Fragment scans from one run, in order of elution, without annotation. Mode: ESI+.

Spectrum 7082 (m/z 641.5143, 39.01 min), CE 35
  peak 285.3386 645
  peak 287.3007 1116
  peak 337.2850 1821
  peak 339.2963 878
  peak 503.4754 435
  peak 515.4404 416
  peak 529.4382 414
  peak 531.4689 781
  peak 543.4822 558
  peak 549.4723 3953
  peak 550.6061 1387
  peak 557.4135 664
  peak 567.4991 1263
  peak 568.4777 450
  peak 605.3883 507
  peak 621.4509 522
  peak 623.4180 10000
  peak 624.4298 3164

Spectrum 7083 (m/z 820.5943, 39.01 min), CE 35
  peak 337.4043 4529
  peak 361.1857 745
  peak 557.3674 301
  peak 623.5733 1798
  peak 641.4280 10000
  peak 658.3819 540
  peak 741.6351 356
  peak 784.1634 608
  peak 785.4348 984
  peak 801.9958 366
  peak 802.9504 1196

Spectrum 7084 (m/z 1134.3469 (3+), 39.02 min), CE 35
  peak 753.6199 5137
  peak 796.9742 10000
  peak 797.7615 3931
  peak 825.6497 6660
  peak 931.7424 4646
  peak 988.1119 5176
  peak 988.7969 2632
  peak 1023.5779 5137
  peak 1056.1926 3457
  peak 1080.3184 6772
  peak 1115.8464 3428
  peak 1172.4507 3274
  peak 1240.2688 3435
  peak 1353.4127 2450
  peak 1424.3131 3044
  peak 1650.5126 5415
  peak 1749.5519 3989
  peak 1806.4572 5312

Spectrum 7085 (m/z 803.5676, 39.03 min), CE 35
  peak 337.2309 2216
  peak 491.1763 632
  peak 505.7301 518
  peak 523.8529 444
  peak 595.4572 608
  peak 640.8519 530
  peak 641.5910 10000
  peak 643.4095 625
  peak 662.6599 1620
  peak 680.6434 584
  peak 683.3574 1464
  peak 707.4727 996
  peak 725.1937 916
  peak 731.5845 452
  peak 749.6415 1414
  peak 767.5322 4041
  peak 785.3270 9458
  peak 792.3245 1051

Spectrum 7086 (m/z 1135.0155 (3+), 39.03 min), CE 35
  peak 753.7565 3867
  peak 754.5913 2471
  peak 797.2886 10000
  peak 798.1304 5996
  peak 817.0781 2081
  peak 825.8751 4570
  peak 826.8789 3347
  peak 931.9003 2839
  peak 932.6490 3315
  peak 988.8486 5586
  peak 1024.0493 4221
  peak 1024.9666 3545
  peak 1080.5846 2708
  peak 1081.4363 2549
  peak 1173.3135 2124
  peak 1651.3701 2267
  peak 1750.6248 2720
  peak 1807.4078 3652

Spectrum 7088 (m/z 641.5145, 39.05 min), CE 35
  peak 269.2882 554
  peak 287.2342 1260
  peak 337.2629 1697
  peak 339.3493 654
  peak 361.2787 587
  peak 489.4280 458
  peak 515.5395 575
  peak 531.5058 920
  peak 543.3754 521
  peak 549.4498 4031
  peak 550.4639 1616
  peak 557.3701 728
  peak 567.3687 1355
  peak 605.4296 706
  peak 621.4296 536
  peak 622.8437 1348
  peak 623.5170 10000
  peak 624.4880 3240

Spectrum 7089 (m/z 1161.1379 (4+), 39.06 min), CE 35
  peak 988.4268 669
  peak 1131.1226 431
  peak 1133.4294 576
  peak 1170.7499 1033
  peak 1187.1196 502
  peak 1214.9144 524
  peak 1268.2089 3716
  peak 1381.5237 1783
  peak 1382.4072 446
  peak 1400.0792 1453
  peak 1400.7638 839
  peak 1427.3822 558
  peak 1433.1527 2352
  peak 1438.7469 750
  peak 1470.9978 10000
  peak 1472.0543 610
  peak 1498.2809 565
  peak 1901.6902 478

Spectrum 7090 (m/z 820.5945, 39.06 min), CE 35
  peak 285.1181 450
  peak 337.3766 3245
  peak 361.1536 799
  peak 405.4448 341
  peak 415.2749 367
  peak 543.7294 357
  peak 563.8538 357
  peak 623.3027 2207
  peak 640.4630 1165
  peak 641.4246 10000
  peak 658.5358 1506
  peak 722.8478 544
  peak 738.8384 536
  peak 776.1746 337
  peak 784.5209 366
  peak 785.5027 1774
  peak 801.7209 1897
  peak 802.5317 2559

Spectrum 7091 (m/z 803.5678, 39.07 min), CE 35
  peak 337.3648 1143
  peak 431.3032 620
  peak 459.4171 577
  peak 481.3779 636
  peak 622.2642 539
  peak 623.7602 776
  peak 639.6819 866
  peak 641.4503 10000
  peak 661.7224 677
  peak 662.7253 1342
  peak 695.6400 567
  peak 725.5125 1512
  peak 727.6161 576
  peak 749.2953 1743
  peak 759.4349 911
  peak 767.6874 2800
  peak 784.8559 3667
  peak 785.5259 6821

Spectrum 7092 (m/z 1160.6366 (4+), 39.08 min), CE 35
  peak 622.5750 3198
  peak 703.1917 2808
  peak 717.3463 1500
  peak 997.4691 5488
  peak 1019.5759 954
  peak 1030.5430 2720
  peak 1078.9001 3225
  peak 1100.1006 3408
  peak 1113.6581 2815
  peak 1139.3605 811
  peak 1140.9711 1517
  peak 1142.4119 6997
  peak 1262.1062 10000
  peak 1402.9891 477
  peak 1840.3849 373

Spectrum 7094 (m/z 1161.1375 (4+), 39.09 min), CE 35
  peak 837.3925 664
  peak 930.0325 2034
  peak 931.0260 1171
  peak 1056.2141 547
  peak 1105.9119 651
  peak 1135.0061 570
  peak 1215.1622 568
  peak 1267.8046 612
  peak 1268.5043 1277
  peak 1381.4136 1720
  peak 1382.3727 1384
  peak 1383.1343 603
  peak 1400.8604 632
  peak 1432.7300 982
  peak 1433.6121 2864
  peak 1434.4282 1321
  peak 1471.2998 10000
  peak 1902.6456 1044

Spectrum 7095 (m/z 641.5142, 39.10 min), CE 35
  peak 269.2577 417
  peak 285.3339 497
  peak 287.2501 923
  peak 337.3951 1199
  peak 339.3404 629
  peak 359.2729 338
  peak 361.3787 364
  peak 489.4175 344
  peak 503.4459 366
  peak 529.4057 412
  peak 531.5004 909
  peak 543.3585 459
  peak 549.4637 4133
  peak 557.4656 743
  peak 567.5172 1082
  peak 605.7044 561
  peak 609.0085 383
  peak 623.4123 10000

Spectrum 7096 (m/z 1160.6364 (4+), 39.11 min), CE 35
  peak 342.2348 2480
  peak 530.0346 1418
  peak 793.8004 1488
  peak 839.5271 1302
  peak 901.7448 2856
  peak 913.7659 6167
  peak 937.7809 6582
  peak 998.2549 810
  peak 1115.9875 4644
  peak 1116.6228 2190
  peak 1123.8308 4482
  peak 1138.5820 874
  peak 1141.3352 5757
  peak 1142.9688 10000
  peak 1267.8148 7739
  peak 1470.3868 7461
  peak 1678.2889 7456

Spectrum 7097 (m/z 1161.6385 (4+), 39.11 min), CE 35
  peak 1076.0642 408
  peak 1103.6968 961
  peak 1105.9164 925
  peak 1135.0435 513
  peak 1186.9230 506
  peak 1214.7986 682
  peak 1267.9102 679
  peak 1268.8677 912
  peak 1300.6495 592
  peak 1362.9424 529
  peak 1381.4677 1932
  peak 1382.6305 1073
  peak 1400.6790 1338
  peak 1433.5087 1175
  peak 1434.1532 580
  peak 1470.6799 750
  peak 1471.4708 10000
  peak 1893.6857 438

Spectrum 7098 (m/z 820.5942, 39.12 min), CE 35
  peak 337.2887 6890
  peak 361.4209 816
  peak 451.6555 468
  peak 503.5159 545
  peak 517.6008 698
  peak 549.5509 504
  peak 564.1471 435
  peak 623.6457 1127
  peak 641.4000 10000
  peak 658.1235 401
  peak 739.5706 613
  peak 749.6919 457
  peak 761.3245 524
  peak 785.3209 820
  peak 788.1158 414
  peak 802.2816 2705
  peak 803.0980 694
  peak 811.6487 600

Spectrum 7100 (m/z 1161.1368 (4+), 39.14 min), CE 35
  peak 930.0367 5117
  peak 930.8038 2515
  peak 931.5580 1315
  peak 1020.6340 1359
  peak 1214.7054 1453
  peak 1267.4739 2179
  peak 1268.2759 2101
  peak 1268.9810 1401
  peak 1381.4537 4736
  peak 1382.3971 4412
  peak 1400.9733 1511
  peak 1432.6538 1727
  peak 1433.4226 4326
  peak 1434.2085 4680
  peak 1470.7677 10000
  peak 1471.3936 8208
  peak 1472.0973 6792
  peak 1902.5105 2106

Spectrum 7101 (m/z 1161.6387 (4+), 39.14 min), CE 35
  peak 1021.0671 639
  peak 1099.2206 1523
  peak 1103.1230 805
  peak 1103.8523 978
  peak 1105.4175 683
  peak 1135.1305 1110
  peak 1187.2764 703
  peak 1214.8677 915
  peak 1268.0680 1560
  peak 1268.8755 1465
  peak 1362.9774 1715
  peak 1381.7848 2517
  peak 1382.7330 2089
  peak 1400.8024 1776
  peak 1433.5375 3774
  peak 1471.0858 10000
  peak 1472.0076 785
  peak 1902.5946 909

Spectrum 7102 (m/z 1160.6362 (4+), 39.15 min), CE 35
  peak 444.5377 2634
  peak 541.3109 3015
  peak 702.6241 1868
  peak 849.5345 3210
  peak 959.7524 1990
  peak 1015.4648 1500
  peak 1031.3097 1825
  peak 1104.1035 6460
  peak 1122.8359 1726
  peak 1125.0186 2620
  peak 1134.4663 5972
  peak 1142.5848 4116
  peak 1186.0166 1379
  peak 1225.8232 1482
  peak 1289.2493 901
  peak 1400.0134 10000
  peak 1470.7284 2859
  peak 1901.3831 5576

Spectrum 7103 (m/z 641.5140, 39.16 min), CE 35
  peak 269.3177 492
  peak 285.3560 515
  peak 287.2195 1137
  peak 337.3526 1223
  peak 339.3721 554
  peak 361.3102 375
  peak 475.3315 470
  peak 503.5032 370
  peak 515.3764 375
  peak 529.3952 634
  peak 531.4442 948
  peak 543.5144 413
  peak 549.5153 4526
  peak 557.6127 619
  peak 567.4614 1332
  peak 605.4705 643
  peak 609.2300 390
  peak 623.4741 10000

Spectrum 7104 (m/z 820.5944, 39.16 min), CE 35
  peak 336.8012 734
  peak 337.4033 3972
  peak 397.1373 438
  peak 501.8870 473
  peak 537.7943 600
  peak 549.6345 651
  peak 623.5175 1639
  peak 641.0508 3386
  peak 641.6682 10000
  peak 658.2741 1306
  peak 679.5352 498
  peak 722.6950 765
  peak 779.6476 483
  peak 784.5399 1783
  peak 785.3908 1379
  peak 802.3990 3213
  peak 803.3488 460
  peak 806.0306 459

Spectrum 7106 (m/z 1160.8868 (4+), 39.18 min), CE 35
  peak 930.2031 3191
  peak 931.1112 1262
  peak 1032.0737 1017
  peak 1106.2499 906
  peak 1215.3347 795
  peak 1267.3909 983
  peak 1268.3896 2141
  peak 1381.0059 943
  peak 1381.6262 1685
  peak 1382.4098 2358
  peak 1400.1986 1494
  peak 1432.6606 1041
  peak 1433.2800 2625
  peak 1433.9069 1805
  peak 1471.0242 10000
  peak 1472.0629 1487
  peak 1902.2504 1111
  peak 1903.3717 828

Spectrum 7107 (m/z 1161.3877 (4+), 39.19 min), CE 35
  peak 1056.2003 535
  peak 1103.2552 1164
  peak 1105.9509 1088
  peak 1118.3110 503
  peak 1170.2256 564
  peak 1185.7899 586
  peak 1214.7050 891
  peak 1215.5992 684
  peak 1299.8915 696
  peak 1339.7433 554
  peak 1381.2504 768
  peak 1382.1180 1799
  peak 1400.1322 571
  peak 1433.1090 2412
  peak 1434.2582 2126
  peak 1438.9001 552
  peak 1471.0610 10000
  peak 1902.2091 490

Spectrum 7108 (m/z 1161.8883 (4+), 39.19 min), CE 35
  peak 1070.8933 469
  peak 1103.4893 1614
  peak 1105.7029 479
  peak 1106.4524 470
  peak 1135.2104 567
  peak 1215.0636 1024
  peak 1268.4875 2239
  peak 1289.7590 461
  peak 1300.3300 531
  peak 1381.8619 1727
  peak 1382.7609 1520
  peak 1401.4733 447
  peak 1433.7418 2827
  peak 1434.5887 818
  peak 1470.8146 781
  peak 1471.5295 10000
  peak 1472.4515 792
  peak 1903.0150 696

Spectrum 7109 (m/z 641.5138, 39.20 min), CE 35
  peak 285.3113 617
  peak 287.2905 1086
  peak 337.2856 1392
  peak 339.3928 585
  peak 361.3900 515
  peak 463.3011 327
  peak 477.3696 316
  peak 503.3641 334
  peak 529.3637 481
  peak 531.5347 1183
  peak 543.4771 555
  peak 549.3939 3835
  peak 557.4741 958
  peak 567.5702 1201
  peak 605.5721 457
  peak 623.4467 10000

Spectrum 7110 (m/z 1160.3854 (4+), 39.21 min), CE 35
  peak 393.5932 4868
  peak 621.0405 3337
  peak 691.3682 9966
  peak 840.7753 1736
  peak 921.6925 1860
  peak 997.6931 3149
  peak 998.4426 1442
  peak 1026.8517 1543
  peak 1123.0482 7031
  peak 1127.0056 2158
  peak 1142.3798 8110
  peak 1913.5167 10000

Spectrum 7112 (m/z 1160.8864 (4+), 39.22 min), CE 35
  peak 837.3715 897
  peak 929.7311 1462
  peak 930.3358 1669
  peak 931.0052 1782
  peak 1032.4430 721
  peak 1105.7488 1387
  peak 1106.6658 848
  peak 1215.3082 925
  peak 1267.5168 1242
  peak 1268.5093 2020
  peak 1381.4353 2764
  peak 1382.3458 1942
  peak 1433.1722 3604
  peak 1434.0160 3237
  peak 1470.4381 3604
  peak 1471.4015 10000
  peak 1901.4833 958
  peak 1902.6722 1587

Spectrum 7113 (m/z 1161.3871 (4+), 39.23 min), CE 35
  peak 930.3848 927
  peak 1103.5256 1460
  peak 1105.5427 1309
  peak 1106.3264 1158
  peak 1186.4070 657
  peak 1214.8754 1903
  peak 1215.6387 654
  peak 1259.1226 797
  peak 1267.6567 637
  peak 1268.8406 791
  peak 1381.4698 2195
  peak 1382.1647 2277
  peak 1399.5928 789
  peak 1400.3500 1235
  peak 1433.1632 1721
  peak 1433.7805 2744
  peak 1438.3951 1371
  peak 1470.9928 10000

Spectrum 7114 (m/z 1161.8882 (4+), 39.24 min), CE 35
  peak 1099.2096 663
  peak 1103.9109 1906
  peak 1106.0848 847
  peak 1215.2427 441
  peak 1216.1953 814
  peak 1219.8833 489
  peak 1268.5863 2236
  peak 1300.6892 740
  peak 1301.5525 491
  peak 1382.0739 2080
  peak 1383.0785 698
  peak 1400.9944 945
  peak 1433.8262 2480
  peak 1434.6632 851
  peak 1471.6036 10000
  peak 1472.6459 545
  peak 1679.7078 985
  peak 1902.7731 453

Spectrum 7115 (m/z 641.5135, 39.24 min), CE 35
  peak 285.2527 578
  peak 287.3272 922
  peak 337.3629 1262
  peak 339.3134 715
  peak 361.2391 418
  peak 475.3576 321
  peak 477.3042 384
  peak 503.3766 594
  peak 515.4673 426
  peak 529.5208 462
  peak 531.4262 939
  peak 543.5499 445
  peak 549.5723 4688
  peak 557.5185 562
  peak 567.4623 1069
  peak 605.5249 563
  peak 623.4382 10000

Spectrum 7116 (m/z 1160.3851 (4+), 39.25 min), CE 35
  peak 840.4521 1236
  peak 980.0055 10000
  peak 1001.6614 715
  peak 1005.6909 6108
  peak 1059.5616 5200
  peak 1142.5066 5718
  peak 1574.0836 3674

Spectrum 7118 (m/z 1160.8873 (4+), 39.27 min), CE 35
  peak 837.2666 1925
  peak 930.0670 6826
  peak 931.0688 4604
  peak 1105.6860 1864
  peak 1215.5002 1790
  peak 1267.4353 2080
  peak 1268.1035 2180
  peak 1268.7181 3330
  peak 1381.3588 5361
  peak 1382.0868 3379
  peak 1382.9249 3091
  peak 1400.2010 2559
  peak 1433.3324 7646
  peak 1434.3383 3672
  peak 1470.4757 8203
  peak 1471.1798 10000
  peak 1471.8387 6685
  peak 1902.2118 1818

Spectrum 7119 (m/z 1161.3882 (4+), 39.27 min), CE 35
  peak 930.8765 1637
  peak 1103.5803 1444
  peak 1106.2279 2496
  peak 1107.0470 1036
  peak 1135.2284 1199
  peak 1139.8875 1577
  peak 1215.0565 1924
  peak 1215.7847 1187
  peak 1264.9539 1331
  peak 1268.4834 2096
  peak 1381.8065 3672
  peak 1382.7798 3110
  peak 1433.0485 2820
  peak 1433.7201 3281
  peak 1470.2150 1427
  peak 1470.8431 10000
  peak 1471.5819 7974
  peak 1679.5414 1152

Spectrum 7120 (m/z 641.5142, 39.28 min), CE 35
  peak 269.3224 373
  peak 285.2932 718
  peak 287.2125 1149
  peak 337.3525 1191
  peak 339.3530 366
  peak 361.2860 459
  peak 379.3579 312
  peak 489.5128 411
  peak 503.4789 436
  peak 529.4421 377
  peak 531.4603 1038
  peak 543.3693 421
  peak 549.4836 4111
  peak 557.5319 647
  peak 567.4860 1080
  peak 605.5132 448
  peak 613.5641 388
  peak 623.4283 10000

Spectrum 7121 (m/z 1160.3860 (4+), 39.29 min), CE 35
  peak 437.1349 4229
  peak 613.2305 3271
  peak 635.5405 2167
  peak 662.1189 953
  peak 761.4163 6924
  peak 766.2841 1270
  peak 929.1047 3806
  peak 971.3130 2791
  peak 976.9816 8818
  peak 1083.2528 5454
  peak 1116.2385 1236
  peak 1120.0724 1587
  peak 1122.6244 4690
  peak 1139.1233 1561
  peak 1141.6711 8774
  peak 1142.8175 10000

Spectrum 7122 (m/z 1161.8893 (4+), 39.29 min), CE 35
  peak 929.6367 720
  peak 1020.7463 697
  peak 1106.5464 1250
  peak 1215.0874 848
  peak 1215.8329 1844
  peak 1266.0032 742
  peak 1268.5675 2585
  peak 1269.2939 1144
  peak 1301.7284 898
  peak 1381.5582 1241
  peak 1382.2974 2227
  peak 1400.9128 977
  peak 1433.9662 5508
  peak 1438.2207 734
  peak 1471.6161 10000
  peak 1472.5685 1158
  peak 1902.6857 1375
  peak 1903.5411 768

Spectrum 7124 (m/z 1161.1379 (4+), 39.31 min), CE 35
  peak 837.3853 668
  peak 929.6663 962
  peak 930.4972 2683
  peak 931.3445 593
  peak 1106.1840 910
  peak 1134.2141 562
  peak 1267.7310 1670
  peak 1268.6472 977
  peak 1381.2032 1534
  peak 1382.0121 1843
  peak 1382.7721 986
  peak 1400.6447 618
  peak 1432.9325 1482
  peak 1433.9354 2607
  peak 1470.2621 891
  peak 1471.3756 10000
  peak 1901.4856 603
  peak 1902.3922 753

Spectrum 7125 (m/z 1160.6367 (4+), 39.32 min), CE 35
  peak 472.0875 2805
  peak 699.6572 1915
  peak 876.2203 1080
  peak 911.3962 1011
  peak 990.7496 1866
  peak 998.4260 4084
  peak 1026.4635 3171
  peak 1031.7334 10000
  peak 1105.5117 3525
  peak 1114.7397 764
  peak 1115.9133 1005
  peak 1214.2664 7510
  peak 1288.1143 2576
  peak 1381.2872 2998
  peak 1432.9230 2167
  peak 1688.3470 2739
  peak 1901.0968 4619

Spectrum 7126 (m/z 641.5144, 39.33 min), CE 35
  peak 269.3005 513
  peak 285.2844 484
  peak 287.2183 989
  peak 337.3541 1168
  peak 339.3175 522
  peak 359.3722 332
  peak 361.3861 380
  peak 463.4032 323
  peak 503.3610 410
  peak 515.3209 469
  peak 529.5711 360
  peak 531.4177 692
  peak 543.3843 488
  peak 549.5490 4260
  peak 557.5181 750
  peak 567.3771 1141
  peak 605.4056 425
  peak 623.4406 10000

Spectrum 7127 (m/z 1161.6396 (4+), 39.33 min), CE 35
  peak 930.4133 585
  peak 943.0634 599
  peak 1099.3933 581
  peak 1103.6311 1802
  peak 1106.1772 962
  peak 1134.5027 613
  peak 1186.2988 494
  peak 1216.1106 579
  peak 1219.3804 693
  peak 1268.2092 2306
  peak 1288.3146 572
  peak 1329.3771 598
  peak 1382.1183 2510
  peak 1382.9249 704
  peak 1400.7462 505
  peak 1433.5404 1930
  peak 1471.3103 10000
  peak 1472.2467 577

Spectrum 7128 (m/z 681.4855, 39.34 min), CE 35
  peak 301.0341 2000
  peak 424.3864 6436
  peak 425.2256 3752
  peak 443.3027 2238
  peak 479.3245 3281
  peak 496.5363 3945
  peak 497.4591 8452
  peak 509.2737 3662
  peak 519.3286 1656
  peak 539.3803 4453
  peak 576.1982 2094
  peak 589.3791 2522
  peak 594.9882 2654
  peak 634.7994 2815
  peak 645.4131 2472
  peak 649.5765 2346
  peak 662.5707 5454
  peak 663.2946 10000

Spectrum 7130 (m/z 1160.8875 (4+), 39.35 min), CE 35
  peak 930.0415 4512
  peak 930.9333 1936
  peak 1020.5386 980
  peak 1032.1360 1116
  peak 1105.7866 2223
  peak 1214.9862 969
  peak 1267.7405 2480
  peak 1268.7805 1650
  peak 1300.4818 1047
  peak 1381.7186 5391
  peak 1382.7485 1782
  peak 1400.2504 1517
  peak 1401.0001 978
  peak 1432.9600 2659
  peak 1433.7736 4346
  peak 1470.6006 6987
  peak 1471.5389 10000
  peak 1902.2780 1991

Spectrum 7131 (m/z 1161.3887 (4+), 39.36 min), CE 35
  peak 930.4248 475
  peak 1098.8213 717
  peak 1103.6082 1225
  peak 1106.3136 429
  peak 1134.8042 682
  peak 1186.3436 722
  peak 1214.9512 735
  peak 1267.5637 668
  peak 1268.2847 1427
  peak 1300.3743 607
  peak 1381.2318 1489
  peak 1382.2571 2032
  peak 1400.1075 541
  peak 1433.3645 3877
  peak 1438.6094 576
  peak 1465.5757 499
  peak 1471.0394 10000
  peak 1902.2325 850

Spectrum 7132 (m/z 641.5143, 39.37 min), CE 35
  peak 269.2624 477
  peak 285.2214 416
  peak 287.3428 950
  peak 337.3236 1183
  peak 339.3290 527
  peak 359.4128 339
  peak 361.3802 458
  peak 475.3339 341
  peak 489.5085 336
  peak 503.3920 439
  peak 529.4485 573
  peak 531.5980 969
  peak 543.5115 503
  peak 549.4767 4541
  peak 557.5760 826
  peak 567.5012 1001
  peak 605.4595 643
  peak 623.5164 10000

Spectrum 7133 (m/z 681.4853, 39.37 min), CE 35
  peak 241.0501 892
  peak 379.2214 711
  peak 424.3456 1934
  peak 425.3353 2639
  peak 467.4995 717
  peak 478.5076 1034
  peak 497.4009 3794
  peak 517.5749 703
  peak 519.0369 863
  peak 525.2706 860
  peak 538.3740 1012
  peak 539.4018 1921
  peak 580.9952 886
  peak 645.0740 1844
  peak 661.4274 695
  peak 662.5452 1512
  peak 663.3090 10000
  peak 672.1799 1499

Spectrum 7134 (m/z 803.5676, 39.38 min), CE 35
  peak 337.3138 1121
  peak 395.2417 883
  peak 549.2989 942
  peak 637.2073 582
  peak 639.8892 455
  peak 641.5825 8267
  peak 661.6377 735
  peak 665.5218 1122
  peak 683.4294 634
  peak 705.4673 630
  peak 707.4497 909
  peak 715.3041 443
  peak 725.0556 1506
  peak 731.2509 516
  peak 749.6152 1581
  peak 759.4106 483
  peak 767.2565 1759
  peak 785.2601 10000

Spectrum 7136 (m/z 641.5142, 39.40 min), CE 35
  peak 269.2933 595
  peak 285.2274 549
  peak 287.1894 1433
  peak 337.3158 2059
  peak 339.3578 967
  peak 361.2937 526
  peak 529.5049 511
  peak 531.4582 1071
  peak 543.3342 550
  peak 549.4492 3828
  peak 550.4851 1420
  peak 557.4052 646
  peak 567.4626 1082
  peak 605.5063 618
  peak 621.3338 491
  peak 622.5103 589
  peak 623.5164 10000
  peak 624.4977 3606

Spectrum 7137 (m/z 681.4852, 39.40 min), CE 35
  peak 208.7997 2415
  peak 271.1355 4685
  peak 277.3192 2703
  peak 377.1761 2355
  peak 379.3428 2676
  peak 424.3544 10000
  peak 425.4191 8330
  peak 479.2549 6162
  peak 496.2204 3733
  peak 497.3051 8374
  peak 539.5089 7705
  peak 579.3423 1781
  peak 601.5179 2534
  peak 614.7162 1870
  peak 635.1219 2661
  peak 649.2202 3967
  peak 663.1342 8262
  peak 663.8600 2898

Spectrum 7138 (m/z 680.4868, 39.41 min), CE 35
  peak 287.2318 1639
  peak 359.0070 1526
  peak 424.4656 6938
  peak 496.4330 6543
  peak 500.0594 2458
  peak 502.4232 1373
  peak 509.5409 1382
  peak 538.2103 2068
  peak 539.5910 1364
  peak 575.3859 1730
  peak 582.5555 1630
  peak 588.4944 1533
  peak 599.4039 2673
  peak 602.1131 1412
  peak 603.1757 1677
  peak 621.4669 2172
  peak 662.2136 10000
  peak 669.7663 2229

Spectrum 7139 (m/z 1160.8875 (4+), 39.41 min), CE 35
  peak 666.5458 2108
  peak 992.9890 2947
  peak 998.4937 4292
  peak 1075.3241 6396
  peak 1099.1230 2510
  peak 1103.1504 2289
  peak 1112.2449 3740
  peak 1134.5422 2588
  peak 1142.4504 2534
  peak 1186.7222 2969
  peak 1270.2041 3589
  peak 1300.5958 2126
  peak 1327.7855 2729
  peak 1381.5775 8550
  peak 1394.2764 3210
  peak 1433.1151 2603
  peak 1470.7665 10000
  peak 1794.9503 2910

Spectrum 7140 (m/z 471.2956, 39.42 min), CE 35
  peak 215.1971 500
  peak 217.2496 2462
  peak 233.2204 615
  peak 235.2593 2101
  peak 289.2552 480
  peak 307.2343 851
  peak 309.2502 10000
  peak 319.2053 450
  peak 325.2864 1204
  peak 343.3126 1744
  peak 351.3257 487
  peak 361.3716 1116
  peak 379.2316 1212
  peak 393.3146 646
  peak 399.3820 864
  peak 417.3225 3999
  peak 435.3514 3828
  peak 453.2107 6772

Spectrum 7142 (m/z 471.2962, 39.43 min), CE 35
  peak 201.1557 744
  peak 217.1317 2474
  peak 235.1921 2939
  peak 307.2944 949
  peak 309.2495 10000
  peak 310.2858 2122
  peak 325.2197 1813
  peak 343.2964 1582
  peak 351.3016 790
  peak 361.2179 958
  peak 379.4030 1136
  peak 393.2609 800
  peak 417.2880 4163
  peak 418.3904 1063
  peak 435.3099 4385
  peak 436.3976 787
  peak 453.2125 6611
  peak 454.3838 1091

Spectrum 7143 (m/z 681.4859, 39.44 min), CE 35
  peak 313.2343 1787
  peak 379.1407 1042
  peak 424.2334 2319
  peak 425.4357 6768
  peak 443.2144 2279
  peak 479.3563 3748
  peak 496.3882 4778
  peak 497.2946 10000
  peak 501.4999 2140
  peak 534.4395 1188
  peak 555.4034 1250
  peak 609.0405 1130
  peak 631.1833 2085
  peak 636.0417 2379
  peak 645.4858 1313
  peak 648.9100 1788
  peak 662.7121 2573
  peak 663.6107 4829

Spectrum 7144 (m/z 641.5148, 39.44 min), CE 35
  peak 285.3539 416
  peak 287.2330 851
  peak 337.2911 1285
  peak 359.4086 303
  peak 361.3064 344
  peak 463.3159 330
  peak 475.4637 338
  peak 489.4656 363
  peak 503.4128 340
  peak 515.4411 335
  peak 529.4595 472
  peak 531.4581 1055
  peak 543.4117 491
  peak 549.4162 4204
  peak 557.4901 717
  peak 567.4615 1216
  peak 605.4376 531
  peak 623.4774 10000

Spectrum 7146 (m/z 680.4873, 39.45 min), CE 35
  peak 424.3411 5972
  peak 450.1707 1365
  peak 478.4473 3447
  peak 490.7501 1553
  peak 496.3283 6753
  peak 517.5187 2393
  peak 518.3870 1447
  peak 548.2860 1462
  peak 556.0635 2961
  peak 598.2682 2332
  peak 599.3210 2377
  peak 636.1688 1423
  peak 643.9036 2225
  peak 644.5158 2024
  peak 648.1967 2639
  peak 661.8469 10000
  peak 662.5102 5015
  peak 669.6690 1582

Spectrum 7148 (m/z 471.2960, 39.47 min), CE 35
  peak 217.1097 2438
  peak 235.2199 2224
  peak 301.2574 621
  peak 307.1634 842
  peak 309.2764 10000
  peak 310.2368 2188
  peak 325.2378 1489
  peak 343.2454 1696
  peak 351.2709 604
  peak 361.2812 1177
  peak 379.1525 861
  peak 399.3473 772
  peak 417.2942 4673
  peak 418.4066 886
  peak 435.2860 4060
  peak 436.2354 637
  peak 453.1590 6958
  peak 454.3280 944

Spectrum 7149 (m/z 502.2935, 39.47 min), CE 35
  peak 361.2570 10000
  peak 484.1493 667

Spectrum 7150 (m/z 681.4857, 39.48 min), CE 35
  peak 279.1987 2428
  peak 327.3705 1838
  peak 346.1281 1992
  peak 353.1591 1810
  peak 424.2404 6309
  peak 425.3527 10000
  peak 479.5566 4038
  peak 496.5323 5918
  peak 497.4612 9258
  peak 501.2975 1782
  peak 538.6337 2686
  peak 539.5070 2603
  peak 591.2354 1801
  peak 599.5679 3254
  peak 613.0732 1769
  peak 647.2515 2498
  peak 662.3702 5566
  peak 663.4235 3972

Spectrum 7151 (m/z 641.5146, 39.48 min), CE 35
  peak 267.2254 435
  peak 269.2962 371
  peak 285.2686 478
  peak 287.2642 1098
  peak 339.4206 502
  peak 459.4508 365
  peak 475.4686 336
  peak 489.4955 508
  peak 503.4625 480
  peak 515.4170 338
  peak 529.2809 350
  peak 531.5703 1090
  peak 543.4055 560
  peak 549.4511 4146
  peak 557.5097 999
  peak 567.5790 1290
  peak 605.5464 689
  peak 623.4404 10000

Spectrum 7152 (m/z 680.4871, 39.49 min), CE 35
  peak 423.7295 2974
  peak 424.3832 7852
  peak 442.2689 1755
  peak 478.4209 5093
  peak 496.4349 10000
  peak 497.4763 4246
  peak 500.3589 2244
  peak 516.9946 1844
  peak 520.5075 1614
  peak 619.3763 2117
  peak 635.3021 1676
  peak 643.6592 3530
  peak 646.8043 1650
  peak 648.3925 2832
  peak 661.3325 8496
  peak 662.4266 6489
  peak 663.2395 1691
  peak 671.3532 4443

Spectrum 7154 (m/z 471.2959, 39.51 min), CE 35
  peak 215.1014 767
  peak 217.2147 2190
  peak 235.1360 2208
  peak 307.2019 862
  peak 309.2362 10000
  peak 310.2835 1501
  peak 325.2983 1501
  peak 343.1789 1617
  peak 351.2723 723
  peak 361.2773 723
  peak 379.2318 823
  peak 393.2834 631
  peak 399.2852 649
  peak 417.3013 4160
  peak 418.4169 744
  peak 435.2776 3628
  peak 453.2113 6426
  peak 454.2499 1079

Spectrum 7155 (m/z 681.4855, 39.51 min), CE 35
  peak 232.1664 1292
  peak 413.3424 1506
  peak 424.2501 2993
  peak 425.3901 10000
  peak 478.3470 2430
  peak 479.2950 1997
  peak 494.2241 1470
  peak 496.5492 5059
  peak 497.4030 8447
  peak 509.4158 2986
  peak 515.6240 1378
  peak 539.5654 2208
  peak 582.4962 1294
  peak 611.9580 1820
  peak 629.9107 1375
  peak 644.8860 1925
  peak 662.6531 5913
  peak 663.3852 3577

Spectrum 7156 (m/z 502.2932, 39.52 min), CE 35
  peak 361.2436 10000
  peak 484.2184 490

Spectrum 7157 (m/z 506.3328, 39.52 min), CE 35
  peak 235.1503 390
  peak 309.1498 392
  peak 326.6591 1393
  peak 327.2720 2893
  peak 361.1371 307
  peak 363.2782 326
  peak 364.3300 307
  peak 365.3289 492
  peak 471.1794 10000
  peak 487.6520 1965
  peak 488.7305 6797

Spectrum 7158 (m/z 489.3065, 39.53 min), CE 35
  peak 235.0417 996
  peak 309.3337 579
  peak 327.1434 1100
  peak 338.6626 505
  peak 397.3282 948
  peak 415.4829 354
  peak 418.8233 779
  peak 425.7174 340
  peak 435.2364 377
  peak 443.7959 344
  peak 451.4308 380
  peak 453.1833 1359
  peak 469.1370 320
  peak 471.2332 10000
  peak 472.0916 465

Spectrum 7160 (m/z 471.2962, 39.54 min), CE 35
  peak 217.2227 2397
  peak 233.2742 741
  peak 235.1913 2477
  peak 301.2858 632
  peak 307.2306 815
  peak 309.2265 10000
  peak 310.2366 1971
  peak 325.2188 1565
  peak 343.2239 1632
  peak 361.3120 1292
  peak 379.1286 988
  peak 393.2640 804
  peak 417.2804 4062
  peak 418.4144 680
  peak 435.2502 3645
  peak 436.3805 788
  peak 453.1754 6362
  peak 454.3061 1395

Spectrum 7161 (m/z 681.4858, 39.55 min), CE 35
  peak 413.2515 1113
  peak 419.4548 1506
  peak 423.4175 1185
  peak 424.3260 4170
  peak 425.3478 10000
  peak 443.3027 1262
  peak 479.4265 1748
  peak 496.5837 4531
  peak 497.3321 8242
  peak 498.2670 993
  peak 539.5295 1132
  peak 564.5203 1003
  peak 567.1871 1367
  peak 599.7316 980
  peak 601.2838 2030
  peak 605.3405 982
  peak 662.3577 4795
  peak 663.3591 7041

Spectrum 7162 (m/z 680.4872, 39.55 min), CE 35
  peak 424.4362 7803
  peak 442.4888 1560
  peak 495.2584 1825
  peak 495.8622 1560
  peak 496.5570 3699
  peak 497.5956 1803
  peak 502.1727 1847
  peak 503.6922 1851
  peak 509.4952 2013
  peak 517.7653 1444
  peak 518.5297 1914
  peak 526.5839 1770
  peak 599.2088 2173
  peak 633.3121 1469
  peak 636.4911 1912
  peak 644.6207 1626
  peak 661.5080 10000
  peak 662.4025 9624

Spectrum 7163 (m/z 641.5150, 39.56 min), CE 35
  peak 287.2540 1015
  peak 337.2911 1127
  peak 339.3713 544
  peak 359.2277 334
  peak 361.2997 419
  peak 451.5261 341
  peak 461.3729 326
  peak 475.3333 343
  peak 489.3817 448
  peak 529.4109 368
  peak 531.5575 1153
  peak 543.4036 485
  peak 549.4401 4109
  peak 557.4761 739
  peak 567.4817 1097
  peak 585.5110 357
  peak 605.5820 562
  peak 623.4052 10000

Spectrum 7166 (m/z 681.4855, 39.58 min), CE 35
  peak 339.3453 2781
  peak 405.3215 4468
  peak 424.2255 4175
  peak 478.4296 3381
  peak 479.5212 4856
  peak 496.4041 7583
  peak 497.3619 9604
  peak 499.5311 4502
  peak 501.3201 5371
  peak 517.4725 3120
  peak 518.3817 4631
  peak 519.5518 3342
  peak 539.1047 3252
  peak 600.1146 3394
  peak 631.4067 2769
  peak 662.1849 10000
  peak 663.1415 7769
  peak 672.2620 2927

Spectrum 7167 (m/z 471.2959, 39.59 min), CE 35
  peak 201.1754 483
  peak 217.1368 2166
  peak 233.1419 662
  peak 259.2261 616
  peak 277.3122 748
  peak 283.3148 482
  peak 307.2857 780
  peak 309.3260 10000
  peak 325.2554 1451
  peak 337.3647 654
  peak 343.2451 1439
  peak 351.2560 807
  peak 361.3029 815
  peak 379.2135 975
  peak 399.3100 687
  peak 417.2715 4351
  peak 435.3229 4026
  peak 453.2573 7075

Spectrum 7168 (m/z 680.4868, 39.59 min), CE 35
  peak 397.3574 1088
  peak 406.1809 1344
  peak 424.3293 2240
  peak 432.4152 987
  peak 473.0797 939
  peak 478.5151 3484
  peak 496.1591 7686
  peak 497.1731 1532
  peak 500.2831 1510
  peak 517.3091 1279
  peak 538.3332 2449
  peak 589.0751 1177
  peak 644.3683 2122
  peak 648.2715 3577
  peak 661.5775 6851
  peak 662.5323 10000
  peak 664.3253 1973
  peak 670.8881 1086

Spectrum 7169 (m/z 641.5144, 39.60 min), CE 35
  peak 285.3450 533
  peak 287.3228 1197
  peak 337.2465 1423
  peak 339.3655 631
  peak 359.3209 351
  peak 361.2741 383
  peak 475.4717 379
  peak 489.4321 371
  peak 503.4247 456
  peak 515.3395 342
  peak 529.4196 509
  peak 531.4336 1038
  peak 543.3525 721
  peak 549.4532 4634
  peak 557.5715 808
  peak 567.5571 1225
  peak 605.6313 477
  peak 623.4698 10000

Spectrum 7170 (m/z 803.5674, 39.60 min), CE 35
  peak 337.0459 1420
  peak 445.4839 562
  peak 481.3405 503
  peak 641.4039 10000
  peak 653.3725 504
  peak 661.2953 1309
  peak 662.4769 743
  peak 665.6469 783
  peak 683.0927 767
  peak 705.7250 903
  peak 711.6229 632
  peak 721.3515 501
  peak 725.3372 743
  peak 749.4642 1014
  peak 759.1592 578
  peak 760.5324 1517
  peak 767.4611 3076
  peak 785.4424 8433

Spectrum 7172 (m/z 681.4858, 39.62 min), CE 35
  peak 424.3126 4236
  peak 426.2758 2305
  peak 471.6548 2554
  peak 478.3969 3076
  peak 483.0289 2871
  peak 496.4863 3184
  peak 497.4683 6040
  peak 498.3192 3459
  peak 500.4294 3066
  peak 540.1796 3101
  peak 541.6641 2917
  peak 550.1662 2861
  peak 599.0219 6328
  peak 617.8787 2369
  peak 633.2112 2661
  peak 661.2620 5542
  peak 662.4780 7051
  peak 663.4763 10000

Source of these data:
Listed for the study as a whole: Physcomitrium patens, blank sample
MS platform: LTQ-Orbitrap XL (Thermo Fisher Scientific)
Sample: strain: Gransden; tissue: gametophore; treatment: 18O treatment; organism: Physcomitrium patens
Dataset: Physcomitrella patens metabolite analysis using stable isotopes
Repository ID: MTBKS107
